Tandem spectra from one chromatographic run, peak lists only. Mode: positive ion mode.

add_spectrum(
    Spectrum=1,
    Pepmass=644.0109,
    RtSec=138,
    data={644.014: 100, 596.749: 6, 592.015: 5, 568.133: 5, 557.565: 6, 541.517: 6, 529.389: 7, 499.105: 5, 416.211: 6, 391.933: 5, 378.150: 5, 359.899: 5, 340.013: 5, 288.942: 5, 280.904: 6, 258.141: 7, 250.932: 6, 247.905: 5, 235.016: 7, 188.032: 5, 181.062: 5, 143.117: 5}
)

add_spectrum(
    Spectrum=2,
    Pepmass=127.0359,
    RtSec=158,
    data={127.039: 100, 109.101: 7, 108.043: 5, 85.940: 5, 84.960: 28}
)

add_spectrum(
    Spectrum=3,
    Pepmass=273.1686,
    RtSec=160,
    data={273.168: 100, 262.009: 10, 254.966: 7, 254.039: 6, 250.942: 12, 248.050: 6, 247.046: 12, 233.030: 7, 214.984: 7, 213.112: 5, 199.030: 6, 172.012: 8, 166.005: 7, 138.038: 12, 136.008: 9, 127.041: 6, 111.045: 7, 97.100: 11}
)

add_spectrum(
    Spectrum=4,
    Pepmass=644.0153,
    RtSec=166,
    data={644.006: 100, 641.326: 6, 618.944: 8, 602.005: 7, 601.893: 8, 595.597: 7, 584.896: 7, 559.949: 7, 555.519: 7, 548.967: 8, 520.972: 8, 513.443: 8, 490.985: 9, 477.897: 7, 463.455: 10, 408.155: 7, 396.927: 7, 373.103: 8, 317.041: 8, 290.853: 6, 283.016: 6, 209.894: 8}
)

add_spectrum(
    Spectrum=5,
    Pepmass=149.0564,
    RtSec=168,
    data={149.060: 100, 119.014: 6, 105.033: 14}
)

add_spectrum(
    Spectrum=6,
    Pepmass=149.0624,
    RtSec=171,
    data={149.059: 100, 140.030: 6, 132.100: 6, 132.002: 9, 130.082: 9, 128.020: 6, 121.079: 6, 116.980: 9, 112.992: 7, 105.033: 25, 99.001: 5}
)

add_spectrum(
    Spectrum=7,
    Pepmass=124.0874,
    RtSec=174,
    data={124.085: 100, 95.090: 7, 84.960: 10, 83.053: 11, 82.066: 10, 79.052: 7}
)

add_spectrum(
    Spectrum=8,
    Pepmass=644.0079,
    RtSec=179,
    data={644.013: 100, 641.998: 12, 625.054: 6, 615.519: 9, 612.972: 8, 608.125: 5, 557.965: 7, 547.999: 7, 512.966: 7, 455.914: 5, 448.543: 12, 428.848: 6, 366.936: 5, 359.967: 5, 339.231: 5, 337.103: 7, 337.013: 13, 332.975: 6, 328.900: 6, 295.991: 6, 170.028: 6, 154.997: 10}
)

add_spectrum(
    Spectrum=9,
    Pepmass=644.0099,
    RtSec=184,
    data={644.006: 100, 641.010: 7, 622.038: 7, 602.888: 7, 598.878: 8, 591.938: 11, 555.015: 10, 553.109: 7, 544.457: 9, 509.733: 8, 498.040: 6, 482.941: 13, 435.405: 10, 404.670: 12, 401.377: 10, 393.160: 6, 351.951: 10, 334.919: 13, 312.204: 7, 295.157: 10, 180.106: 8, 179.009: 8}
)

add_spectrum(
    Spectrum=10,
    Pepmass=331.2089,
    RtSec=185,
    data={331.211: 100, 329.193: 15, 322.016: 6, 313.079: 6, 285.057: 6, 272.160: 8, 271.051: 6, 266.916: 6, 263.063: 6, 258.074: 7, 245.079: 7, 240.076: 6, 237.025: 6, 206.960: 8, 204.074: 6, 170.082: 6, 153.973: 8, 150.063: 10, 149.060: 90, 149.014: 7, 148.985: 6, 105.033: 18}
)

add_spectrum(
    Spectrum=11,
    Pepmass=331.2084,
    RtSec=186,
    data={331.210: 100, 329.198: 21, 329.156: 5, 314.392: 5, 312.109: 4, 281.064: 3, 272.079: 3, 269.063: 4, 259.034: 4, 231.019: 3, 206.994: 5, 200.078: 3, 198.996: 3, 190.964: 3, 170.126: 3, 165.110: 4, 157.018: 4, 149.060: 64, 136.919: 4, 113.094: 5, 105.901: 4, 105.035: 3}
)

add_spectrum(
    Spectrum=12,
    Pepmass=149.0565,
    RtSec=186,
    data={149.060: 100, 132.000: 9, 122.071: 9, 105.047: 6, 105.032: 10, 105.019: 10, 81.068: 6, 77.005: 7}
)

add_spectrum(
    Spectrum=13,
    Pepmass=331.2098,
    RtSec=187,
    data={331.210: 100, 329.197: 7, 329.105: 2, 315.097: 2, 308.906: 1, 302.131: 1, 276.965: 4, 268.127: 4, 267.003: 3, 263.007: 2, 252.910: 2, 242.030: 2, 239.065: 2, 227.204: 2, 215.021: 1, 183.007: 1, 170.898: 2, 163.147: 2, 150.064: 2, 149.061: 34, 129.078: 1, 104.994: 2}
)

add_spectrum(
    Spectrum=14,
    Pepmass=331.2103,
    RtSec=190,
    data={331.209: 100, 329.195: 12, 326.980: 2, 314.115: 4, 310.993: 1, 305.097: 2, 291.091: 2, 277.157: 2, 274.100: 2, 271.038: 2, 257.013: 2, 235.089: 1, 207.054: 2, 203.139: 1, 198.192: 2, 187.004: 2, 169.870: 2, 150.047: 2, 149.061: 28, 142.939: 1, 119.085: 1, 90.063: 2}
)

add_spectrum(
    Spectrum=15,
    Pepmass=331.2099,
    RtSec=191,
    data={331.209: 100, 329.196: 9, 329.052: 2, 285.993: 3, 276.978: 2, 271.873: 2, 265.039: 2, 261.053: 3, 254.915: 2, 252.070: 3, 248.996: 3, 236.924: 3, 235.175: 2, 229.040: 3, 224.025: 2, 209.883: 3, 150.067: 3, 149.063: 23, 149.002: 3, 139.076: 2, 129.100: 2, 105.033: 5}
)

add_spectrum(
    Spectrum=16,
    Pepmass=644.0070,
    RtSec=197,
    data={644.014: 100, 642.365: 16, 641.010: 8, 625.683: 9, 624.787: 9, 613.316: 10, 613.240: 9, 571.979: 12, 566.057: 8, 542.251: 9, 521.976: 8, 494.857: 8, 492.569: 8, 490.304: 9, 484.469: 8, 482.881: 7, 332.914: 9, 305.110: 7, 274.081: 7, 179.015: 8, 105.035: 8, 89.061: 7}
)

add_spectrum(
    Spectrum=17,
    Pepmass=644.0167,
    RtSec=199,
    data={644.008: 100, 642.353: 7, 641.323: 8, 622.013: 8, 602.019: 16, 585.014: 6, 582.049: 9, 540.036: 5, 532.559: 7, 518.471: 7, 511.161: 6, 488.135: 11, 481.878: 5, 469.422: 7, 443.196: 6, 432.946: 6, 387.921: 9, 319.192: 6, 292.875: 7, 185.039: 6, 137.062: 6, 110.069: 8}
)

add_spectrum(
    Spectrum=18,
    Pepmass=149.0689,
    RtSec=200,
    data={145.956: 63, 144.001: 51, 131.991: 63, 122.141: 100, 122.015: 42, 105.966: 51, 88.942: 58, 86.000: 70}
)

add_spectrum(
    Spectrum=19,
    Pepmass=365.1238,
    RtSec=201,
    data={360.901: 74, 341.224: 79, 340.987: 74, 329.216: 71, 323.062: 65, 318.975: 74, 316.878: 100, 314.961: 53, 309.173: 68, 300.976: 88, 261.022: 56, 231.090: 68, 203.178: 79, 178.933: 50, 176.997: 74, 161.095: 53, 151.153: 97, 140.064: 94, 134.975: 53, 130.061: 53, 126.063: 71, 97.104: 50}
)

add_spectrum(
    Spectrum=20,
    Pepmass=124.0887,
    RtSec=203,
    data={124.087: 100, 90.044: 8, 77.026: 8}
)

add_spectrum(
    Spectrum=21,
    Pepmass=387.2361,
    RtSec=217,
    data={387.236: 100, 385.177: 5, 382.892: 4, 368.264: 5, 358.950: 5, 312.885: 8, 310.008: 7, 289.263: 5, 287.900: 8, 280.983: 8, 276.025: 7, 273.952: 5, 261.011: 8, 250.123: 5, 215.078: 8, 203.071: 6, 187.065: 6, 153.051: 6}
)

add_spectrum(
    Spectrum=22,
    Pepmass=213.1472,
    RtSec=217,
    data={213.148: 100, 189.043: 6, 184.171: 14, 177.021: 6, 174.087: 11, 169.990: 6, 169.007: 8, 168.114: 6, 162.039: 11, 162.004: 7, 161.986: 9, 144.997: 5, 143.994: 6, 135.118: 7, 125.985: 12, 110.976: 6, 87.098: 8, 84.957: 8, 83.977: 6, 82.025: 8}
)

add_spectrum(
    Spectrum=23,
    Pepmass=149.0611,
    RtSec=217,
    data={149.060: 100, 130.006: 7, 105.033: 20, 77.038: 7}
)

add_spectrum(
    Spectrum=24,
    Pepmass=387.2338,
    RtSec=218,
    data={387.237: 100, 385.217: 8, 385.186: 9, 357.201: 10, 326.940: 13, 303.972: 9, 298.942: 6, 291.164: 7, 256.960: 8, 255.170: 11, 243.174: 5, 213.105: 8, 173.014: 7, 171.963: 6, 149.096: 6, 141.077: 7, 99.988: 8, 97.966: 6, 95.053: 11}
)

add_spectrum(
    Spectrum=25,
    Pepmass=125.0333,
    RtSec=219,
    data={120.979: 16, 84.959: 100, 84.057: 8, 74.933: 9}
)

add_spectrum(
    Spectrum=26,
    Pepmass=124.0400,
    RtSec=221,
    data={124.040: 100, 84.044: 39}
)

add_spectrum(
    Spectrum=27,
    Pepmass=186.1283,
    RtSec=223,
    data={183.125: 4, 181.952: 23, 181.126: 43, 179.116: 5, 177.006: 6, 171.005: 5, 167.143: 4, 163.116: 100, 163.058: 4, 163.001: 8, 150.069: 5, 145.105: 8, 144.993: 6, 128.090: 6, 125.041: 5, 115.080: 6, 107.055: 6, 102.970: 6, 99.083: 4, 79.020: 10, 79.007: 5, 77.026: 5}
)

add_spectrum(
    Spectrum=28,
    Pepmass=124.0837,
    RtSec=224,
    data={124.087: 100, 120.982: 4, 114.962: 4, 113.960: 3, 90.949: 5, 79.053: 4}
)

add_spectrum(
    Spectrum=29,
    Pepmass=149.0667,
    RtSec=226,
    data={146.024: 29, 117.059: 21, 105.963: 16, 105.033: 100, 88.013: 25}
)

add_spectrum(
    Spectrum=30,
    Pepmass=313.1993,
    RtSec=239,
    data={313.198: 100, 311.171: 5, 299.964: 6, 289.928: 5, 289.009: 4, 278.930: 5, 278.189: 7, 273.133: 6, 267.172: 4, 263.080: 6, 240.005: 5, 233.951: 4, 231.181: 5, 200.037: 4, 183.042: 4, 183.012: 6, 155.071: 5, 154.070: 5, 149.059: 95, 124.993: 4, 123.008: 7, 111.043: 5}
)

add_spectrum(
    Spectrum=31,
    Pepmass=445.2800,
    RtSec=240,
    data={445.278: 100, 435.335: 7, 433.084: 6, 429.217: 6, 397.415: 6, 397.061: 7, 397.004: 6, 389.239: 6, 361.953: 6, 300.985: 6, 284.943: 6, 282.849: 8, 263.939: 9, 255.163: 7, 232.938: 10, 232.063: 7, 230.929: 6, 196.947: 12, 179.117: 7, 175.133: 8, 169.086: 8, 156.032: 9}
)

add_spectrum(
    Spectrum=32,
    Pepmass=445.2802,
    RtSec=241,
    data={445.277: 100, 425.324: 12, 414.273: 8, 399.167: 8, 385.030: 9, 363.223: 10, 359.044: 9, 337.212: 11, 315.100: 9, 300.064: 14, 278.041: 14, 261.948: 8, 257.159: 8, 247.090: 8, 238.949: 8, 233.163: 9, 226.958: 8, 202.216: 8, 193.094: 8, 189.019: 9, 173.994: 9, 81.054: 8}
)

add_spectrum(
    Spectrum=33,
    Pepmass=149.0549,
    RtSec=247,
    data={149.059: 100, 146.031: 7, 144.982: 5, 132.004: 5, 126.974: 10, 125.029: 11, 105.032: 22, 79.015: 7, 78.997: 9}
)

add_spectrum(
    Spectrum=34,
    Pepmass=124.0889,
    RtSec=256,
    data={124.087: 100, 113.968: 5, 107.060: 4, 84.959: 9}
)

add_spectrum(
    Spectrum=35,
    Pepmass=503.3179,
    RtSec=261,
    data={503.320: 100, 501.376: 5, 500.261: 4, 499.173: 4, 487.487: 4, 484.363: 4, 480.100: 4, 454.987: 4, 437.017: 4, 382.930: 4, 379.014: 4, 336.910: 5, 278.023: 5, 264.993: 4, 250.062: 5, 214.198: 4, 181.965: 5, 163.006: 5, 158.998: 5, 135.990: 4, 119.094: 5, 77.038: 5}
)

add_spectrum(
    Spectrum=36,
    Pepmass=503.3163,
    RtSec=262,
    data={503.323: 100, 501.285: 7, 501.227: 7, 499.558: 6, 498.124: 5, 495.567: 5, 482.049: 6, 474.088: 6, 469.316: 6, 469.117: 5, 460.119: 6, 447.255: 6, 433.123: 5, 412.029: 6, 411.188: 5, 346.995: 5, 211.980: 4, 196.995: 5, 192.900: 5, 189.082: 6, 133.101: 5, 97.992: 6}
)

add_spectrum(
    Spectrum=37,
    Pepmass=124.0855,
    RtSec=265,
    data={124.087: 100, 99.947: 7, 84.044: 6}
)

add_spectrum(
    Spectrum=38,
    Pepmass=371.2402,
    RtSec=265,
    data={371.239: 100, 357.149: 10, 355.277: 8, 348.737: 9, 347.223: 8, 345.308: 8, 340.002: 9, 337.964: 12, 329.200: 16, 321.030: 8, 314.898: 11, 310.906: 9, 307.992: 16, 306.322: 9, 282.934: 11, 281.928: 9, 245.969: 12, 205.036: 7, 159.109: 10, 135.116: 12, 130.940: 7, 116.069: 8}
)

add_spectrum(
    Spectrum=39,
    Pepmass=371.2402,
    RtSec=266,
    data={371.239: 100, 369.294: 4, 348.666: 4, 347.986: 5, 338.993: 5, 331.218: 5, 329.196: 7, 323.334: 4, 320.127: 5, 307.121: 4, 297.924: 6, 283.917: 6, 271.011: 4, 260.989: 6, 252.927: 4, 239.959: 4, 213.110: 6, 203.012: 4, 177.026: 4, 149.061: 5, 147.063: 5, 121.100: 6}
)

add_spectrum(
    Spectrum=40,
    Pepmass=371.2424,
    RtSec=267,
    data={371.238: 100, 369.305: 11, 369.181: 20, 358.010: 11, 351.227: 16, 349.000: 10, 345.938: 10, 310.171: 12, 309.955: 10, 295.710: 8, 295.026: 8, 294.947: 8, 251.088: 10, 207.091: 7, 191.013: 9, 190.991: 10, 161.103: 9, 150.936: 8, 147.116: 18, 133.100: 9, 123.121: 10, 105.068: 9}
)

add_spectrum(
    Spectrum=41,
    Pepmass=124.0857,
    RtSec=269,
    data={124.086: 100, 91.003: 4, 84.959: 4}
)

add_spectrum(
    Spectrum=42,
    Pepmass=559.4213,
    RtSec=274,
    data={559.423: 56, 542.399: 41, 541.396: 100, 536.023: 14, 520.319: 14, 502.964: 14, 472.493: 14, 471.540: 16, 471.023: 14, 415.279: 14, 367.267: 22, 366.444: 14, 349.259: 30, 307.118: 13, 277.033: 13, 233.172: 48, 231.985: 17, 212.141: 14, 175.132: 76, 131.027: 15, 117.091: 51, 80.948: 15}
)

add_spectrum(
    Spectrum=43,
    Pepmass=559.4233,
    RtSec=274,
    data={559.428: 40, 556.650: 17, 542.390: 66, 541.393: 100, 533.537: 17, 501.583: 18, 465.060: 28, 440.157: 17, 404.883: 26, 337.122: 23, 319.088: 20, 291.214: 52, 275.974: 17, 257.137: 17, 246.952: 21, 238.014: 16, 233.178: 66, 179.001: 17, 176.142: 16, 175.132: 31, 143.979: 18, 117.091: 61}
)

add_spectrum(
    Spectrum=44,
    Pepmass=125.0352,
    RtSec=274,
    data={120.981: 44, 115.966: 58, 102.971: 53, 84.959: 100, 82.028: 38}
)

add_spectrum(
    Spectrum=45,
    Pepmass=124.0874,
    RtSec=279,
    data={124.087: 100, 106.076: 4, 83.058: 5}
)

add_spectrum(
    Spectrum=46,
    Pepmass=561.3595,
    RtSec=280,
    data={561.359: 100, 558.691: 8, 551.073: 10, 543.102: 7, 513.068: 8, 503.281: 11, 498.998: 10, 488.553: 7, 478.753: 11, 475.007: 8, 465.147: 11, 455.816: 6, 384.011: 8, 304.852: 6, 291.213: 10, 276.051: 9, 228.073: 6, 176.138: 10, 153.037: 8, 121.100: 8, 118.077: 7, 111.043: 8}
)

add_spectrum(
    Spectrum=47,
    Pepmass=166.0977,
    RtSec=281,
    data={166.098: 74, 164.014: 8, 161.994: 8, 151.994: 9, 143.999: 5, 140.030: 12, 125.979: 12, 125.089: 7, 124.087: 100, 124.063: 7, 121.099: 9, 120.985: 10, 113.967: 7, 92.935: 5, 84.955: 35}
)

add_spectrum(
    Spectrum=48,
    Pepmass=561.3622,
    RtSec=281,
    data={561.359: 100, 528.083: 3, 517.360: 4, 452.998: 3, 452.953: 4, 439.392: 4, 436.907: 3, 434.815: 4, 433.259: 3, 429.073: 4, 428.020: 4, 401.960: 3, 359.128: 3, 344.020: 4, 338.109: 3, 309.137: 5, 274.981: 3, 268.927: 3, 227.133: 5, 174.898: 3, 117.079: 3, 100.083: 3}
)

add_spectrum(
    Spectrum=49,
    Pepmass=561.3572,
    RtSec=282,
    data={561.364: 100, 558.419: 7, 558.145: 7, 532.568: 8, 509.074: 6, 502.990: 6, 480.990: 5, 465.348: 7, 445.993: 6, 438.963: 8, 402.891: 6, 399.234: 7, 387.101: 6, 385.937: 8, 370.896: 5, 354.934: 7, 336.111: 5, 302.953: 5, 298.902: 5, 210.996: 7, 140.999: 6, 105.032: 8}
)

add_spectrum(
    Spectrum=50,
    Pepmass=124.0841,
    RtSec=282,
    data={124.124: 7, 124.088: 100, 124.040: 7, 123.089: 16}
)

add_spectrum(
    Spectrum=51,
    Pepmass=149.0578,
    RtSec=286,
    data={149.061: 100, 132.003: 5, 106.086: 8, 105.032: 38}
)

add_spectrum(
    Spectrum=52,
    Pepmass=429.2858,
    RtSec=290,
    data={429.283: 100, 420.110: 9, 419.505: 7, 405.479: 8, 387.240: 14, 379.810: 11, 359.167: 9, 357.093: 10, 349.923: 9, 349.079: 6, 341.987: 7, 339.210: 10, 287.996: 7, 286.251: 10, 259.214: 8, 243.078: 8, 233.060: 9, 229.044: 7, 188.853: 8, 172.117: 8, 147.082: 6, 80.947: 8}
)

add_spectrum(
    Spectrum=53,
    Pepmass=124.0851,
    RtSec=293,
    data={124.088: 100, 112.039: 6, 83.061: 8}
)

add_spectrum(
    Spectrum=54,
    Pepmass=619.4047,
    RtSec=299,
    data={619.404: 32, 558.019: 25, 540.006: 100, 477.991: 27, 475.993: 21, 413.976: 29, 393.973: 24, 351.956: 25, 331.952: 17, 329.960: 14, 290.927: 23, 289.943: 18, 287.949: 12, 285.952: 16, 269.940: 15, 248.917: 12, 247.932: 27, 246.926: 12, 245.937: 49, 243.942: 25, 212.918: 14, 204.975: 14}
)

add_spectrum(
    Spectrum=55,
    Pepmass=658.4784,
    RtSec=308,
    data={656.058: 9, 623.241: 7, 598.504: 7, 572.003: 6, 465.262: 8, 435.080: 7, 391.104: 10, 350.280: 6, 349.225: 10, 319.856: 6, 302.159: 10, 291.220: 14, 253.191: 7, 233.175: 27, 231.166: 7, 188.903: 7, 175.133: 84, 175.099: 11, 161.007: 10, 125.095: 10, 117.090: 100, 101.098: 8}
)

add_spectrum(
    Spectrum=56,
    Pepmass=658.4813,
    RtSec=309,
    data={658.490: 7, 523.377: 6, 409.231: 6, 407.295: 9, 392.416: 6, 349.048: 5, 342.202: 5, 292.212: 5, 291.223: 9, 291.175: 5, 267.992: 7, 252.180: 5, 233.175: 17, 176.137: 17, 175.134: 55, 175.098: 5, 173.118: 7, 135.104: 5, 118.089: 6, 117.091: 100, 115.076: 7, 99.080: 15}
)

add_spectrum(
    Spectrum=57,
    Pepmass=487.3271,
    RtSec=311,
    data={487.324: 100, 460.177: 5, 451.044: 5, 445.272: 6, 420.178: 4, 401.999: 6, 397.999: 6, 391.973: 5, 375.030: 6, 372.987: 7, 364.918: 4, 350.894: 4, 338.040: 6, 295.144: 4, 291.885: 5, 291.052: 4, 285.049: 5, 191.150: 7, 162.117: 4, 161.998: 5, 135.012: 5, 127.107: 4}
)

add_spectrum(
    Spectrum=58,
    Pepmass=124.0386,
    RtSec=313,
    data={83.063: 90, 78.924: 100}
)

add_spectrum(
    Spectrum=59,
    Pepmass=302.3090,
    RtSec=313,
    data={302.305: 100, 299.110: 5, 284.301: 5, 284.113: 7, 263.854: 4, 251.129: 6, 237.036: 8, 222.928: 6, 222.132: 8, 213.985: 5, 186.154: 4, 178.001: 5, 170.063: 5, 164.017: 6, 142.001: 6, 140.141: 5, 113.057: 7, 106.087: 6, 105.020: 7, 102.090: 5, 89.080: 5, 87.112: 8}
)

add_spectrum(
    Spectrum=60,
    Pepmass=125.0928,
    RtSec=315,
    data={102.972: 28, 84.961: 100}
)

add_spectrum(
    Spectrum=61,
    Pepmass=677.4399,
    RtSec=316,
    data={677.442: 100, 675.402: 7, 657.477: 7, 657.043: 6, 634.202: 6, 633.589: 6, 625.405: 6, 589.253: 6, 579.787: 6, 541.167: 5, 524.567: 6, 519.537: 7, 475.034: 7, 467.172: 5, 433.046: 7, 366.154: 11, 365.141: 18, 318.005: 7, 254.892: 5, 189.006: 7, 173.957: 8, 86.099: 8}
)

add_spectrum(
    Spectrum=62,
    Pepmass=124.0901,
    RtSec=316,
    data={124.087: 100, 124.035: 7, 123.094: 10}
)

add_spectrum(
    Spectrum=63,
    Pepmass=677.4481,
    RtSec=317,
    data={677.442: 100, 674.477: 6, 646.944: 8, 637.003: 9, 627.970: 8, 600.979: 6, 585.508: 7, 539.527: 9, 538.573: 9, 462.996: 8, 371.180: 7, 366.221: 8, 365.133: 11, 337.189: 6, 337.108: 6, 333.129: 7, 320.893: 8, 248.884: 7, 205.912: 7, 180.994: 7, 145.088: 9, 136.918: 6}
)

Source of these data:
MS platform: impact
Sample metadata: run type: blank; method: C18 reverse phase, ESI positive, Maxis Impact HD
Title: Malawi Legume Study
Tags: Stool, metabolomics
